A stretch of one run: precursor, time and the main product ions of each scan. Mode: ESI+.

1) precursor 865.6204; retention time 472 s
mz,intensity
381.1950,1
431.1672,1
461.3665,1
477.3572,1
580.3094,1
803.5449,1
859.6777,1
861.5626,1
862.5787,1
863.5947,1
865.6215,100

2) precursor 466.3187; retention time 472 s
mz,intensity
129.0696,3
155.0967,4
173.0263,3
185.1568,4
195.1343,3
223.1367,3
227.1109,5
251.0934,3
281.2828,4
292.1378,3
321.2321,3
350.2320,4
351.1816,3
395.2051,3
405.3172,3
420.3352,3
446.4709,3
463.2368,3
463.3271,6
463.3730,6
464.3326,5
464.3973,4
466.3179,100

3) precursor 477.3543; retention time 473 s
mz,intensity
130.1086,4
153.0209,5
164.8900,4
199.1885,4
201.9286,5
229.0599,3
234.1440,5
241.0743,3
252.0869,3
255.8676,7
275.1996,4
278.1268,5
279.1524,5
299.7491,5
305.2586,6
316.9766,4
326.2914,6
335.8651,4
359.1751,4
367.2167,5
398.3819,4
413.2592,4
437.3498,4
437.7699,4
438.3276,5
444.3124,6
445.2281,4
448.3722,4
459.2632,4
461.3622,5
471.4888,3
474.3559,6
475.2760,5
475.3287,4
475.3655,13
477.3528,100

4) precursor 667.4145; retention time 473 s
mz,intensity
98.0512,10
111.0415,8
123.0485,8
167.1036,8
209.1112,8
237.1446,8
252.1216,8
312.2924,7
345.2061,8
353.2234,12
390.2595,9
409.2508,15
415.2156,14
427.2041,8
507.3719,9
562.4464,9
570.8484,8
599.4273,100
600.4285,54
601.4327,15
621.4006,26
635.0950,9
645.0967,9
664.4848,25
665.4711,48

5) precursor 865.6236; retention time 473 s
mz,intensity
149.0550,1
155.0698,1
249.1410,1
305.1501,1
309.1839,1
361.2026,1
469.2861,1
477.3516,1
515.2465,1
529.3205,1
569.3714,1
716.2115,1
756.9326,1
759.4403,1
805.5366,1
831.5783,1
841.2214,1
861.5730,1
862.2018,1
862.5323,1
862.6069,1
862.6765,1
863.5135,1
863.6017,1
863.6547,1
863.8936,1
865.6224,100

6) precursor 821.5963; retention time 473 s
mz,intensity
159.0872,1
177.1366,1
225.1140,1
239.1613,1
303.1264,1
366.1400,1
383.2214,1
393.2004,1
434.3659,1
446.3250,1
486.3508,1
511.2999,1
548.6494,1
637.4691,1
683.2431,1
706.1359,1
706.4952,1
774.1702,1
794.5306,1
795.5006,1
797.4761,1
798.4814,1
817.5474,1
818.5415,1
818.5847,1
819.2312,1
819.5374,2
819.9371,1
821.5972,100

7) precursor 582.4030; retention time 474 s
mz,intensity
184.1061,2
202.9193,1
233.1242,1
253.1431,2
261.1444,2
271.1838,1
315.1849,1
325.2003,1
329.1268,1
343.2346,1
355.3235,1
411.3624,2
427.2257,2
473.0846,2
487.3731,1
487.7375,1
491.3259,2
517.3788,3
540.7529,2
564.4585,1
566.1200,2
566.6196,2
569.0505,1
573.3897,1
579.4274,4
579.4980,2
580.0305,1
580.4211,4
582.4037,100

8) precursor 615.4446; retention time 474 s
mz,intensity
52.9761,8
140.9266,9
159.0421,10
194.9181,8
195.0709,8
217.1197,8
249.1535,9
257.1039,8
261.1437,12
277.1367,9
278.2468,9
317.1754,19
329.1925,9
348.2484,8
348.7086,8
359.1866,9
359.2174,9
361.1984,18
377.2963,10
412.3794,9
497.3760,8
505.3192,11
520.8814,9
545.3773,9
557.4356,33
582.3478,9
582.4031,28
582.9073,17
595.7015,9
611.4535,11
612.3881,15
612.4521,41
612.8978,16
613.4131,15
613.4629,21
615.4396,100

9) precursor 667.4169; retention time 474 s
mz,intensity
121.0672,15
231.0390,18
235.1436,16
268.2838,15
279.1365,15
291.1605,18
315.1235,15
318.1680,15
333.3269,15
347.2879,15
351.1079,14
363.3183,16
369.2916,19
383.1941,14
410.7577,15
417.2136,19
508.3704,15
519.2897,16
559.4194,16
582.9142,17
599.4294,100
600.4270,93
602.4474,17
621.4102,16
622.4055,20
623.4589,16
629.1221,14
638.4385,18
663.4152,16
663.4802,28
664.4630,32
664.6795,18
665.4579,45
665.4863,29

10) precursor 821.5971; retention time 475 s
mz,intensity
485.2835,1
492.3599,1
684.3666,1
758.0483,1
817.5368,1
818.5563,1
818.6259,1
818.8766,1
819.5337,1
819.5776,1
821.5981,100

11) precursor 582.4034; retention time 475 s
mz,intensity
177.1578,1
181.0057,1
191.1910,1
201.0908,1
226.9707,1
233.1199,1
409.3646,1
446.3419,1
460.8213,1
495.8209,1
509.3236,1
516.3787,1
517.3868,1
527.5014,1
537.4034,1
544.5909,1
549.6143,1
560.8362,1
574.9316,1
579.4355,1
579.8906,1
579.9299,1
580.3152,1
580.3936,1
580.6731,1
580.7224,1
582.4038,100

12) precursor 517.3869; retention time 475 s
mz,intensity
145.1023,4
233.1174,6
261.1463,100
262.1513,24
517.3862,33

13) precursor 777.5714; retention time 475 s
mz,intensity
419.2852,1
577.4095,1
630.2451,1
646.4073,1
705.4388,1
750.0933,1
751.6735,1
773.5600,1
774.2604,1
774.5341,1
775.1656,1
775.5318,2
775.7260,1
776.0132,1
777.5705,100

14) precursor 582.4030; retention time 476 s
mz,intensity
445.3052,1
517.3920,1
579.4163,1
580.4045,1
582.4030,100

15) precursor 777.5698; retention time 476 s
mz,intensity
267.1567,1
346.2766,1
379.2412,1
412.8313,1
507.3008,1
518.2817,1
519.2791,1
603.4623,1
775.5241,2
775.8160,1
777.5692,100

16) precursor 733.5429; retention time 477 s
mz,intensity
141.0847,1
233.0711,1
235.1259,1
389.2325,1
431.2824,1
729.4749,1
731.1676,1
731.5037,2
733.5430,100

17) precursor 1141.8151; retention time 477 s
mz,intensity
158.9624,2
165.0690,2
219.0596,2
225.1048,2
226.9539,3
261.1411,3
273.1716,2
285.2155,2
291.0821,2
322.1313,2
341.0970,2
345.1673,2
362.9257,4
459.2339,2
465.0605,2
509.3856,2
512.3881,2
523.3663,2
531.1102,2
541.2540,2
543.2961,3
565.2629,2
589.3978,2
589.4295,3
590.4084,3
593.4425,2
633.4299,3
653.5037,2
659.5159,2
727.9825,2
795.5838,2
801.5516,2
1001.3300,2
1137.8998,3
1138.7609,3
1141.8154,100

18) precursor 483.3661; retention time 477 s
mz,intensity
87.0503,11
105.0723,10
135.0751,10
156.1337,7
159.9938,13
163.8729,12
165.0996,8
171.1457,12
205.1886,10
224.1927,7
231.0992,6
235.1403,6
240.0937,10
254.0675,7
265.1427,9
267.1577,12
292.1008,8
315.0892,6
358.8402,5
412.3829,7
415.2753,6
417.2958,7
418.1940,9
426.8019,8
430.2680,7
445.3041,5
448.3979,9
456.2770,8
467.3748,9
469.3415,8
469.4104,8
480.3302,8
480.3747,6
480.4653,9
481.3692,10
483.3690,100

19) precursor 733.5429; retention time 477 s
mz,intensity
245.1266,1
307.1830,1
337.0984,1
663.5011,1
716.6821,1
730.8067,1
731.1763,1
731.4506,1
731.5042,2
731.7961,1
733.5430,100

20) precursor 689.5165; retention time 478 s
mz,intensity
48.0326,1
171.1169,1
208.1033,1
216.9308,1
219.0652,1
252.2512,1
321.1181,1
335.1799,1
345.2039,1
347.1855,1
347.2204,1
361.2343,1
403.2668,1
403.8940,1
404.3138,1
409.2402,1
415.2145,1
417.2572,1
433.2172,2
434.2310,1
436.2349,1
462.2255,1
466.2873,1
467.0090,1
474.6592,1
609.0630,1
668.1266,1
671.4264,1
672.4548,1
686.1100,1
686.4055,1
686.4802,1
686.5331,1
687.1018,1
687.4900,3
689.5148,100

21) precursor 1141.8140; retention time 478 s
mz,intensity
158.9744,2
211.8356,1
226.9456,2
226.9683,1
238.1839,2
277.1637,1
285.1817,2
293.7409,2
337.8579,2
340.2232,2
364.1215,1
367.2130,1
373.2113,1
385.0211,2
506.3333,1
524.8680,1
589.4026,1
590.4073,2
609.3744,1
613.3992,1
623.5072,2
647.4980,1
673.4066,2
733.5886,2
776.5938,2
829.4720,1
965.5356,2
998.0595,1
999.6810,2
1108.6481,3
1111.6097,2
1138.7692,2
1139.8046,6
1139.8507,1
1140.0487,1
1141.8158,100

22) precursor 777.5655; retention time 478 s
mz,intensity
144.0739,4
165.0867,3
203.0718,4
211.1021,3
307.1830,6
341.3281,4
351.1828,3
356.4068,4
362.7151,4
368.1930,4
383.1933,4
406.2634,3
423.3183,4
503.3086,4
519.2949,6
565.4404,3
572.3318,4
604.4440,4
624.3069,4
700.1495,4
711.4550,4
713.5410,3
715.3215,4
718.5162,3
732.8455,4
733.2170,3
734.1219,4
755.1375,4
756.4988,6
773.5446,9
774.4506,3
774.5243,8
774.8384,4
775.2682,8
775.5328,17
777.5639,100

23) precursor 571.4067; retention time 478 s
mz,intensity
47.0564,21
117.1326,20
148.9357,24
158.9640,31
173.1531,65
188.9753,20
189.1503,18
214.1567,22
228.9592,19
231.1913,24
255.2001,19
263.2616,23
265.1866,22
273.1844,18
290.3630,21
291.1599,20
295.1399,21
303.2227,21
307.1830,25
315.1591,72
316.1606,25
317.1741,56
369.2689,22
371.2418,24
372.2361,18
403.2349,24
425.3402,18
463.2350,21
465.3474,20
487.3341,18
543.3735,20
567.9066,19
568.3879,42
568.4222,39
569.3856,69
571.4149,100

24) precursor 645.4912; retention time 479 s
mz,intensity
139.0750,1
158.0732,1
265.9699,1
347.2141,1
391.2389,1
406.2605,1
443.3145,1
447.2829,1
535.8235,1
583.8032,1
590.4088,1
601.8964,1
620.0579,1
624.7609,1
629.4418,1
632.3538,1
642.4165,1
642.7976,1
642.9036,1
643.4708,2
645.4921,100

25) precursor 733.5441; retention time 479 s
mz,intensity
119.0106,3
157.1395,3
165.0846,3
203.0571,3
226.9577,5
235.0950,3
237.0841,3
272.8764,3
292.1761,3
301.2047,3
304.2910,3
305.1332,4
370.1770,3
371.2491,3
376.2361,3
377.2309,3
401.2354,5
402.2264,4
418.8335,3
449.3594,3
477.2775,3
533.3851,5
595.6049,3
672.0933,3
686.8609,3
699.9569,3
712.4705,3
717.4919,3
719.4780,3
727.6567,3
729.5129,4
730.5151,3
730.8160,6
731.1560,4
731.5043,9
733.5436,100

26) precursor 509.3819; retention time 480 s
mz,intensity
67.9526,4
71.9100,6
142.9928,6
145.1049,4
163.1135,5
168.1107,5
169.9566,5
173.9829,6
197.1149,5
197.1763,6
201.1670,6
219.0571,5
221.0748,4
223.1326,28
224.1259,5
225.0992,6
238.1876,7
250.0774,4
256.1611,4
269.1902,5
335.1886,5
337.2524,6
338.3452,5
389.1458,6
397.2250,6
412.8968,5
426.8027,5
444.3049,5
462.8213,6
477.3461,5
506.3763,7
506.4133,5
506.5452,5
507.3580,8
507.3923,6
509.3824,100

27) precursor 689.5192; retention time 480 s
mz,intensity
123.0578,1
164.0822,1
267.1108,2
267.1661,1
281.1039,2
333.1641,2
347.2239,2
361.2339,1
385.2465,1
401.2622,1
415.2118,2
421.2465,2
431.1837,1
433.2198,2
437.2405,1
483.2734,1
531.3563,1
652.5400,1
656.4352,1
657.0891,1
660.0898,1
663.7529,1
667.5392,1
667.7916,3
671.4755,2
672.4160,1
673.2027,1
684.7679,1
686.5648,2
687.0803,1
687.4379,4
687.4858,10
689.5169,100

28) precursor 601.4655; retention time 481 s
mz,intensity
94.0893,1
118.9695,1
126.1030,1
175.1101,2
175.1917,1
183.1202,1
226.9530,1
236.7782,1
261.9672,1
265.9625,1
289.3518,1
303.1961,1
310.0802,1
317.1867,1
321.9608,1
331.1491,1
343.1893,1
345.2035,4
346.2053,1
346.2405,1
347.2202,1
379.7458,1
385.2606,1
412.2427,1
466.0358,1
494.9804,1
521.9493,1
533.3680,2
544.9211,1
575.5449,1
582.9871,1
598.3981,1
598.4608,1
599.4432,4
599.5335,1
601.4653,100

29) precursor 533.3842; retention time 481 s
mz,intensity
103.0765,3
133.1089,3
144.0387,3
205.1180,3
211.0932,4
226.9518,3
249.1130,4
265.2183,7
275.1743,3
288.2265,3
293.1765,3
297.1772,4
334.2830,3
350.0510,3
371.9585,4
375.3642,3
399.1777,3
442.2097,3
463.3566,4
464.3373,3
467.3374,4
468.3180,3
472.3200,4
491.3329,3
513.3552,3
515.3600,3
516.8599,4
520.8691,3
521.5132,3
527.0545,3
531.3601,9
531.3743,7
531.3950,8
531.4095,9
533.3807,100

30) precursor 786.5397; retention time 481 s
mz,intensity
94.0854,3
226.9532,7
337.0445,4
347.1847,4
417.3741,3
429.2262,3
583.4433,4
584.4476,3
681.4469,3
714.9838,3
719.5227,4
752.7269,4
754.5334,3
761.8638,3
763.8318,5
764.1547,4
764.1960,5
764.8146,4
764.8452,4
765.0359,3
766.1627,3
772.9711,3
776.2310,3
782.5372,5
782.8661,8
783.2664,6
783.4934,5
783.5491,10
783.8341,6
784.2064,3
784.5281,8
784.6388,4
784.8404,5
784.9972,5
786.5395,100

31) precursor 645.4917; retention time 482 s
mz,intensity
123.0840,2
132.9894,1
134.9550,1
143.0139,2
154.9657,1
184.8920,1
197.0867,1
231.7467,1
289.1855,1
301.2043,1
315.1565,2
317.1718,4
333.2129,2
339.1772,1
347.2154,2
361.1872,2
391.2065,1
391.2402,1
409.2796,2
421.2946,1
438.0911,1
467.3086,1
468.7733,1
517.4330,1
531.4038,1
553.3962,1
561.8580,1
581.3976,1
611.4219,2
612.4279,1
641.4656,1
642.4381,3
642.4869,2
642.8794,1
643.4659,8
645.4910,100

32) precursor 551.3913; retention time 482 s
mz,intensity
50.9336,3
93.0599,4
95.0831,6
153.0556,3
153.0778,4
169.0434,9
179.1030,4
193.0900,3
203.0636,3
207.2104,4
227.9992,3
239.1251,13
240.1319,6
281.1399,4
295.1533,3
313.1936,4
313.2722,8
315.1635,3
323.1172,3
325.2188,4
446.2868,4
476.7851,3
494.2806,3
502.4888,3
522.2299,4
536.3937,3
548.5699,3
549.3605,4
549.4055,7
551.3925,100

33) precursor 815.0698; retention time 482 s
mz,intensity
219.1715,2
302.2163,2
347.2728,2
365.1439,2
377.1742,2
381.7899,2
469.9278,3
533.3724,3
585.8942,2
637.7449,2
745.5014,2
784.5175,2
786.5336,3
787.0377,5
793.2022,2
795.1849,2
796.5342,3
801.0117,3
811.2186,3
811.5330,3
811.5821,5
811.8889,3
812.1938,3
812.4604,3
812.5693,2
812.6362,2
812.8360,2
813.2273,3
813.5472,9
815.0687,100

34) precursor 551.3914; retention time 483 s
mz,intensity
103.1105,4
110.1090,4
135.0820,5
147.1165,5
169.0450,4
171.0976,4
172.0235,4
175.1517,4
189.0110,5
198.1209,4
215.0518,4
233.2292,5
239.1220,18
263.2103,4
277.1761,4
295.1490,11
295.2256,5
325.2115,4
326.0153,6
343.2231,5
351.0106,4
392.8530,4
415.2849,5
443.2964,4
505.3393,5
506.4144,5
531.3975,4
540.4169,5
548.4048,7
548.4799,4
549.4033,13
549.4514,6
551.3885,100

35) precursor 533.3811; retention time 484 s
mz,intensity
46.9664,3
111.0793,3
147.0466,3
158.0704,4
158.9191,3
160.1296,4
207.0329,3
207.0901,3
215.1102,3
225.2032,3
230.0937,3
265.1463,3
275.1263,18
276.2070,4
278.1404,3
280.2702,3
285.2491,3
329.2042,4
349.1763,3
403.3112,3
417.0810,3
449.2904,3
457.3183,3
461.3590,3
475.3835,3
507.0097,3
507.9236,3
520.0234,3
522.2750,3
531.2523,3
531.3804,8
531.4487,3
533.3795,100

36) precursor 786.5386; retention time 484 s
mz,intensity
184.0727,6
226.9483,4
337.1458,3
365.1355,8
403.2473,3
444.3857,3
445.3279,3
447.3363,4
515.3295,3
648.7635,3
667.7994,3
690.8417,3
701.0876,3
717.5094,3
719.3936,3
724.9971,4
733.7294,3
740.5645,3
763.8325,3
764.5246,4
766.5078,3
766.8395,4
769.4650,3
773.4650,3
782.5209,3
782.5638,6
782.6091,3
782.8712,7
783.2062,6
783.5233,10
783.5726,4
784.2007,4
784.4825,3
784.5366,6
784.7543,6
786.5350,100

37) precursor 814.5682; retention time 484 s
mz,intensity
209.0751,2
226.9456,2
294.1879,3
331.2242,2
366.1434,2
431.3205,2
433.3051,2
462.3799,2
462.8675,2
486.9117,3
503.3511,2
527.2838,3
584.2297,2
673.1132,2
717.6749,3
761.9514,3
762.2368,2
765.1573,2
772.5269,2
774.7337,2
780.0063,2
786.5365,3
789.2751,2
792.0653,2
796.7982,2
806.5023,2
810.6315,2
811.5169,4
811.5633,5
811.6444,2
812.5388,4
812.5532,4
813.0250,2
814.5696,100

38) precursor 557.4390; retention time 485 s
mz,intensity
117.0661,2
137.0864,2
159.1148,2
167.0860,2
173.1313,2
192.2482,2
217.0806,2
235.1161,2
262.1889,2
273.1127,2
275.1408,2
277.1551,2
301.1438,4
303.1536,2
303.1956,2
313.1959,2
317.1791,2
319.1761,2
319.2058,2
333.0002,2
339.2929,2
387.1357,2
433.2145,2
443.3369,2
481.2377,2
487.3555,2
489.3989,2
518.1845,2
518.4335,2
523.3350,2
532.3580,2
534.1948,2
546.5414,2
551.9427,2
555.4158,5
557.4389,100

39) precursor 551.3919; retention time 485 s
mz,intensity
50.9365,9
149.0623,8
156.9400,9
169.0374,11
171.1147,9
172.1463,9
203.1091,10
211.1073,10
215.1162,9
238.1813,8
239.1252,45
240.1310,11
251.1317,9
277.2294,9
291.1774,12
292.1608,8
295.1434,21
296.1595,9
301.1665,9
313.2004,8
327.2303,8
415.2838,13
506.3389,9
518.6191,9
548.3976,14
549.3343,12
549.4153,15
551.3913,100

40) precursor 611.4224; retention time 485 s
mz,intensity
109.0288,2
158.9593,2
194.1083,2
195.0681,2
200.9564,2
209.0782,2
261.1435,2
267.1482,3
339.1134,2
342.2258,2
395.3562,2
411.3889,3
450.3502,2
526.3463,2
539.3594,2
578.7781,2
580.6310,2
584.3601,2
584.4034,2
591.8831,2
592.1347,2
594.6439,2
608.4522,4
608.7467,13
609.0845,10
609.4268,12
609.5002,3
609.9174,2
611.4243,100

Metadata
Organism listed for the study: Homo sapiens
Instrument: maXis
Preparation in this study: Swabs of laptop surface extracted and analysed by LC-MS/MS on a Bruker maXis instrument.
Study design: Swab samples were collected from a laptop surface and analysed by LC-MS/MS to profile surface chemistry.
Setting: laptop surface
Material: laptop surface swab
Project: laptop v3
Repository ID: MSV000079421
